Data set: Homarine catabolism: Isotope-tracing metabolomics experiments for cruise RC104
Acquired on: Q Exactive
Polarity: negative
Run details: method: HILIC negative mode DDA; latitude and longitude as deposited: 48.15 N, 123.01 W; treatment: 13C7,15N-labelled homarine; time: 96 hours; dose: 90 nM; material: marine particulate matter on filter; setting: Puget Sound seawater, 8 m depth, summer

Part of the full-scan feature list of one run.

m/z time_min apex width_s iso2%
179.055 13.72 5.8e4 17 -
94.992 13.72 3.7e4 56 -
228.984 13.72 1.9e4 28 -
116.958 13.72 1.9e4 24 -
214.933 13.74 3.3e4 56 -
208.949 13.74 3.0e4 59 -
173.977 13.74 2.4e4 76 -
160.953 13.76 1.5e4 84 -
100.003 13.76 1.5e4 27 -
245.913 13.79 1.6e4 34 -
160.948 13.79 1.5e4 62 -
122.966 13.79 1.4e4 71 -
157.011 13.81 1.8e4 5 -
61.115 13.82 8.8e4 9 -
211.279 13.82 4.3e4 11 -
565.047 13.82 3.9e4 19 -
190.974 13.85 9.1e4 87 -
155.999 13.85 2.7e4 73 -
248.973 13.85 1.8e4 89 -
138.913 13.85 1.5e4 43 -
134.046 13.85 1.4e4 19 -
157.010 13.87 1.6e4 13 -
149.962 13.89 4.3e4 79 -
150.958 13.91 4.2e4 62 -
174.940 13.91 3.0e4 67 -
258.944 13.91 1.6e4 59 -
61.017 13.93 6.7e4 7 -
241.011 13.93 3.4e4 19 -
135.055 13.93 1.8e4 28 -
199.169 13.93 1.8e4 92 -
316.901 13.93 1.5e4 26 -
253.902 13.93 1.5e4 30 -
191.975 13.96 3.6e4 68 -
135.981 13.96 2.0e4 6 -
145.051 13.98 7.5e4 17 -
212.017 13.98 3.5e4 45 -
256.890 13.98 1.6e4 47 -
211.786 13.98 1.3e4 6 -
215.993 13.99 1.8e4 27 -
198.078 13.99 1.7e4 19 -
61.017 14.01 9.5e4 13 -
106.942 14.01 2.2e4 16 -
280.905 14.01 1.6e4 66 -
212.025 14.01 1.5e4 37 -
284.267 14.01 1.4e4 17 -
92.927 14.01 1.3e4 10 -
120.055 14.03 8.9e4 8 -
157.051 14.03 4.3e4 20 -
133.051 14.03 4.1e4 21 -
146.071 14.03 2.4e4 32 -
82.028 14.06 1.1e5 16 -
136.050 14.06 9.9e4 15 -
145.051 14.06 9.0e4 7 -
134.035 14.06 6.9e4 16 -
107.024 14.06 5.7e4 11 -
121.039 14.06 3.9e4 7 -
94.912 14.06 2.8e4 21 -
173.082 14.06 2.8e4 9 -
137.034 14.06 2.7e4 31 -
90.008 14.06 2.7e4 18 -
134.071 14.06 2.2e4 12 -
190.072 14.06 1.7e4 14 -
254.912 14.06 1.5e4 10 -
127.050 14.06 1.5e4 37 -
98.035 14.06 1.5e4 33 -
84.019 14.06 1.5e4 16 -
272.924 14.08 4.1e4 43 -
190.918 14.08 3.7e4 62 -
222.929 14.08 3.7e4 61 -
256.946 14.08 3.3e4 72 -
116.958 14.08 1.9e4 15 -
257.947 14.08 1.6e4 25 -
172.976 14.10 7.3e4 81 -
146.024 14.10 2.2e4 56 -
212.123 14.10 1.6e4 21 -
149.008 14.10 1.5e4 19 -
241.923 14.10 1.3e4 11 -
212.874 14.12 4.7e4 25 -
211.278 14.12 4.4e4 12 -
212.018 14.12 3.2e4 18 -
220.970 14.12 2.1e4 18 -
230.967 14.12 1.8e4 66 -
274.909 14.12 1.6e4 10 -
192.972 14.14 3.8e4 77 -
96.008 14.14 1.9e4 42 -
76.987 14.14 1.8e4 12 -
221.154 14.14 1.5e4 23 -
264.943 14.14 1.3e4 25 -
174.973 14.16 2.5e4 52 -
156.938 14.16 1.7e4 39 -
206.952 14.18 9.9e4 75 -
94.992 14.18 3.5e4 12 -
121.028 14.18 3.1e4 15 -
146.035 14.18 1.7e4 10 -
188.953 14.20 3.9e4 43 -
180.957 14.20 3.7e4 67 -
198.955 14.20 3.5e4 10 -
222.914 14.20 1.9e4 17 -
212.026 14.20 1.5e4 14 -
134.046 14.20 1.4e4 8 -
238.948 14.22 2.3e4 64 -
103.919 14.22 1.4e4 12 -
109.076 14.24 1.7e4 46 -
130.086 14.24 1.3e4 5 -
577.198 14.27 2.0e4 12 -
123.055 14.29 6.2e4 102 -
111.019 14.29 3.4e4 4 -
125.034 14.29 3.1e4 21 -
93.008 14.29 2.7e4 10 -
108.055 14.29 2.4e4 19 -
216.981 14.34 6.4e4 6 -
123.901 14.39 1.0e5 7 -
198.927 14.41 1.0e5 5 -
138.969 14.46 7.2e4 11 -
123.635 14.48 1.1e5 10 -
194.877 14.59 1.0e5 23 -
115.075 14.66 1.1e5 11 -
74.023 14.66 1.1e5 16 -
178.912 14.72 8.6e4 8 -
205.159 14.76 1.0e5 12 -
88.003 14.78 6.6e4 13 -
61.026 14.79 8.0e4 10 -
63.999 14.79 7.9e4 13 -
123.901 14.79 6.6e4 11 -
211.912 14.81 9.7e4 8 -
141.000 14.81 8.4e4 17 -
91.021 14.83 9.4e4 13 -
272.854 14.83 4.9e4 9 -
166.053 14.85 6.4e4 7 -
157.122 14.85 5.4e4 21 -
96.946 14.87 9.2e4 5 -
254.894 14.87 6.2e4 7 -
154.964 14.89 9.8e4 10 -
100.984 14.89 9.2e4 12 -
154.912 14.89 4.9e4 10 -
93.033 14.93 9.1e4 252 -
212.131 14.93 3.3e4 18 -
212.876 14.94 3.0e4 6 -
146.045 14.98 4.1e4 36 -
336.833 14.98 3.2e4 11 -
336.846 14.98 3.0e4 9 -
212.237 15.00 4.0e4 3 -
211.280 15.00 3.5e4 5 -
173.008 15.00 2.1e4 21 -
65.013 15.01 1.1e5 9 -
133.051 15.01 5.4e4 8 -
93.008 15.01 3.8e4 7 -
117.018 15.01 3.7e4 18 -
124.050 15.01 3.1e4 12 -
133.013 15.01 3.0e4 9 -
120.937 15.01 1.9e4 9 -
191.019 15.03 9.2e4 8 -
160.953 15.03 1.7e4 8 -
215.082 15.03 1.7e4 6 -
248.973 15.03 1.5e4 60 -
141.000 15.06 6.3e4 6 -
156.942 15.06 3.5e4 11 -
238.878 15.08 3.3e4 35 -
175.024 15.08 3.2e4 9 -
92.959 15.08 2.6e4 18 -
129.018 15.08 1.4e4 22 -
176.932 15.12 6.1e4 72 -
76.987 15.14 1.6e4 12 -
184.007 15.14 1.5e4 36 -
134.864 15.14 1.5e4 22 -
143.978 15.14 1.4e4 29 -
108.936 15.14 1.3e4 12 -
140.011 15.16 1.9e4 29 -
190.974 15.16 1.8e4 8 -
157.015 15.18 9.2e4 13 -
192.909 15.18 2.9e4 41 -
94.992 15.21 3.9e4 25 -
61.017 15.23 8.8e4 5 -
96.910 15.23 2.4e4 17 -
61.001 15.27 8.4e4 10 -
210.907 15.27 5.3e4 72 -
194.930 15.32 7.6e4 64 -
61.115 15.34 7.8e4 14 -
211.279 15.34 4.7e4 21 -
184.985 15.34 1.7e4 34 -
145.051 15.38 1.0e5 10 -
61.017 15.40 5.7e4 13 -
137.940 15.40 5.1e4 27 -
211.912 15.40 3.3e4 18 -
268.898 15.40 2.8e4 55 -
199.170 15.40 1.6e4 61 -
270.065 15.40 1.4e4 21 -
252.921 15.42 3.2e4 28 -
276.880 15.42 1.5e4 59 -
157.010 15.42 1.4e4 13 -
141.000 15.47 6.7e4 44 -
107.037 15.47 1.8e4 51 -
108.038 15.47 1.4e4 32 -
131.035 15.49 6.7e4 20 -
61.017 15.49 5.0e4 14 -
162.066 15.49 4.2e4 31 -
96.910 15.49 2.2e4 23 -
174.066 15.49 2.1e4 14 -
161.046 15.49 1.9e4 21 -
190.073 15.49 1.7e4 19 -
